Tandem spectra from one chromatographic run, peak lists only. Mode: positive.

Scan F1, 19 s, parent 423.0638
[80.9480,21]
[165.0009,3]
[185.0420,4]
[203.0525,15]
[365.1056,100]

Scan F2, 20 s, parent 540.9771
[80.9481,11]
[82.9450,5]
[185.0422,4]
[203.0526,14]
[365.1057,100]
[367.1100,4]
[423.0632,3]

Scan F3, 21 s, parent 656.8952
[80.9480,33]
[82.9450,8]
[185.0422,4]
[196.8659,5]
[198.8624,6]
[203.0526,11]
[256.8209,4]
[363.0315,2]
[365.1056,100]
[423.0630,5]

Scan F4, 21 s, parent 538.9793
[80.9481,13]
[165.0012,2]
[185.0420,4]
[203.0526,13]
[220.8981,2]
[222.9596,3]
[280.9185,2]
[363.0328,2]
[365.1057,100]
[423.0641,5]
[445.0341,3]

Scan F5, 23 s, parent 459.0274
[91.9040,2]
[158.9671,3]
[165.0010,100]
[177.0010,18]
[183.0114,9]
[195.0107,6]
[200.9775,12]
[207.0123,6]
[218.9887,4]
[225.0223,23]
[242.9876,5]
[260.9992,16]
[267.0327,13]
[279.0337,6]
[297.0427,3]
[303.0092,4]
[327.0571,2]
[333.0187,2]
[387.0751,2]
[423.0518,25]

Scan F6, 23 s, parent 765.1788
[80.9480,11]
[165.0006,2]
[185.0420,2]
[203.0529,6]
[365.1058,100]
[423.0636,17]

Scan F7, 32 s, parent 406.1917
[112.0509,5]
[188.1030,69]
[211.2526,4]
[213.0984,57]
[230.1246,18]
[260.0761,42]
[364.1705,17]
[406.1935,100]

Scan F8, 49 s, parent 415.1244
[96.9576,6]
[136.0618,2]
[138.9685,3]
[154.9990,8]
[163.0342,2]
[197.0098,55]
[215.0204,100]
[233.0312,4]
[238.0361,4]
[243.0842,3]
[255.0515,25]
[257.0316,3]
[275.0292,5]
[293.0411,2]
[297.0627,9]
[315.0728,26]

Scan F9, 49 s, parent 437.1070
[104.9925,3]
[107.0602,3]
[147.1814,3]
[149.0237,8]
[163.0343,58]
[178.9606,25]
[197.0093,7]
[215.0206,11]
[220.9710,85]
[228.9206,3]
[237.0017,5]
[261.0019,4]
[279.0133,62]
[319.0440,7]
[337.0551,100]
[379.0657,10]
[407.0977,3]
[437.1086,12]

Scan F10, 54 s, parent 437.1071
[80.9493,3]
[96.8877,3]
[149.0239,8]
[163.0342,52]
[178.9607,23]
[215.0198,4]
[220.9713,60]
[234.2860,4]
[279.0133,60]
[337.0548,100]
[385.4039,3]
[437.1052,17]

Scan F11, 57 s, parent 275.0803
[98.9753,6]
[115.0065,5]
[116.9859,8]
[133.0175,5]
[134.9965,6]
[157.0169,3]
[175.0278,13]
[177.0068,2]
[184.0326,4]
[193.0384,10]
[211.0489,3]
[217.0383,10]
[233.0692,2]
[235.0489,8]
[243.0841,100]

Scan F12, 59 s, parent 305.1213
[86.9928,2]
[101.0083,2]
[105.0035,2]
[119.0190,9]
[129.0521,2]
[137.0297,1]
[159.0500,3]
[163.0341,1]
[164.9205,2]
[165.0392,2]
[177.0603,2]
[187.0451,5]
[199.0582,1]
[201.0607,27]
[204.9336,3]
[205.0559,6]
[219.0715,24]
[222.9433,3]
[242.0870,2]
[273.0947,64]
[305.1208,100]

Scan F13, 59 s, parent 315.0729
[96.9576,5]
[105.0336,17]
[149.0599,78]
[154.9993,7]
[197.0099,43]
[215.0203,100]
[233.0312,8]
[238.0361,5]
[255.0521,12]
[297.0625,3]
[315.0728,8]

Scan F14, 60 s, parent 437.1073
[149.0224,3]
[163.0342,63]
[178.9608,22]
[182.0645,3]
[197.0091,5]
[215.0212,8]
[220.9711,72]
[237.0039,3]
[272.1125,2]
[279.0130,60]
[279.0415,4]
[319.0446,4]
[337.0550,100]
[350.7132,3]
[379.0689,4]
[437.1046,15]

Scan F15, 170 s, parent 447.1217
[104.9918,2]
[149.0186,100]
[235.0554,48]
[275.0481,2]
[361.0847,11]
[447.1210,13]

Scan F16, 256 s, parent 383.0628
[96.9571,2]
[124.9523,3]
[138.9680,4]
[156.9786,2]
[164.9834,2]
[168.9784,3]
[182.9941,12]
[201.0055,11]
[225.0050,10]
[227.0203,10]
[228.9991,4]
[243.0156,3]
[247.0498,4]
[251.0204,3]
[269.0311,100]
[297.0277,7]
[383.0623,6]

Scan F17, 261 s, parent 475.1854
[98.9754,6]
[115.0069,7]
[116.9860,5]
[133.0172,6]
[134.9966,2]
[157.0173,5]
[173.0491,2]
[175.0280,25]
[193.0386,25]
[199.0280,3]
[211.0491,8]
[215.0594,16]
[217.0389,17]
[233.0699,10]
[235.0490,7]
[257.0697,16]
[275.0805,100]
[293.0912,17]
[298.0963,5]
[317.0912,3]
[375.1333,22]
[417.1448,3]
[475.1853,17]

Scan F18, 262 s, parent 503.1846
[163.0343,100]
[263.0868,36]
[303.0789,3]
[403.1323,11]
[503.1834,13]

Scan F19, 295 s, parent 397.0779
[124.9524,4]
[138.9684,3]
[142.9633,3]
[182.9937,5]
[197.0100,11]
[201.0055,5]
[210.9892,3]
[215.0201,12]
[229.0010,4]
[239.0204,9]
[241.0372,14]
[269.0315,10]
[283.0156,5]
[283.0468,100]
[297.0266,9]
[397.0766,7]

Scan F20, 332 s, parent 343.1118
[98.9754,11]
[100.9918,6]
[105.0336,26]
[132.0772,5]
[133.0173,12]
[157.0175,9]
[161.0127,11]
[163.0753,33]
[175.0282,39]
[179.0231,22]
[193.0392,32]
[197.0331,8]
[201.0432,24]
[217.0384,16]
[219.0548,17]
[228.8620,5]
[229.9954,5]
[243.0547,20]
[261.0650,100]
[275.0809,15]
[279.0761,20]
[284.0790,5]
[343.1147,44]

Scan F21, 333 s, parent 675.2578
[88.9092,4]
[91.9066,5]
[104.8865,5]
[112.0952,4]
[145.0244,5]
[149.0187,94]
[163.0344,37]
[249.0715,96]
[263.0877,6]
[349.1240,100]
[474.1634,5]
[575.2039,10]
[657.2336,5]
[675.2548,24]

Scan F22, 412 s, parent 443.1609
[87.0826,2]
[98.9753,5]
[100.9913,4]
[116.9860,3]
[134.9963,3]
[139.9592,2]
[157.0179,3]
[161.0122,7]
[175.0282,16]
[179.0227,17]
[193.0383,9]
[197.0328,3]
[199.0290,3]
[201.0439,11]
[217.0389,17]
[219.0543,9]
[232.9279,3]
[235.0487,3]
[237.0643,3]
[243.0546,16]
[257.0705,4]
[261.0648,100]
[279.0761,13]
[284.0810,8]
[303.1209,2]
[327.7182,2]
[343.1066,17]
[361.1180,20]
[443.1633,16]

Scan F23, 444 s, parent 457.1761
[98.9754,9]
[115.0067,7]
[116.9864,5]
[133.0173,5]
[134.9966,4]
[151.0287,2]
[157.0175,7]
[175.0280,33]
[193.0385,29]
[197.0486,2]
[199.0278,4]
[211.0490,8]
[215.0588,19]
[217.0384,14]
[233.0690,10]
[235.0489,5]
[257.0698,19]
[275.0805,100]
[293.0907,19]
[298.0957,9]
[316.3835,2]
[317.0912,2]
[357.1224,20]
[375.1325,16]
[457.1777,18]

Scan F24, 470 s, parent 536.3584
[91.0538,3]
[95.0862,3]
[117.0701,3]
[129.1484,3]
[147.9279,3]
[160.0970,3]
[236.1494,23]
[290.1598,6]
[378.4592,3]
[433.2913,6]
[449.2874,33]
[518.3482,100]
[536.3569,30]

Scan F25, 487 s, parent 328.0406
[79.0543,6]
[81.0703,15]
[84.9051,6]
[86.9660,6]
[95.0855,17]
[96.0892,9]
[107.0854,12]
[109.1012,7]
[110.1054,10]
[133.1012,7]
[135.1169,7]
[147.1174,6]
[150.9661,6]
[157.1994,5]
[174.0886,5]
[218.1987,16]
[235.2052,7]
[236.2098,16]
[237.1376,6]
[241.9843,5]
[275.2001,6]
[309.1701,5]
[310.2440,6]
[328.0409,100]

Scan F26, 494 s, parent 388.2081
[83.9392,2]
[91.9072,2]
[176.0660,16]
[181.8398,2]
[186.0504,21]
[350.3197,2]
[370.1991,9]
[388.2076,100]

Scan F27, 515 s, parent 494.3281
[86.0966,9]
[124.9999,5]
[144.1017,3]
[184.0734,100]
[236.1494,41]
[476.3383,9]

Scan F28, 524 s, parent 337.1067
[95.0859,3]
[131.0484,3]
[293.3592,3]
[319.2285,8]
[337.1060,100]

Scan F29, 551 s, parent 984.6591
[391.2821,17]
[407.2768,100]
[494.3454,97]

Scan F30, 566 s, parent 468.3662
[327.2894,3]
[365.3031,29]
[381.2980,100]
[468.3669,39]

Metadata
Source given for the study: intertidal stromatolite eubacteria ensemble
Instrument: Q Exactive
Preparation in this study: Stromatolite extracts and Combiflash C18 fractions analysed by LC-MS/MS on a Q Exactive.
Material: stromatolite
Flag: 7
Setting: intertidal pool
Data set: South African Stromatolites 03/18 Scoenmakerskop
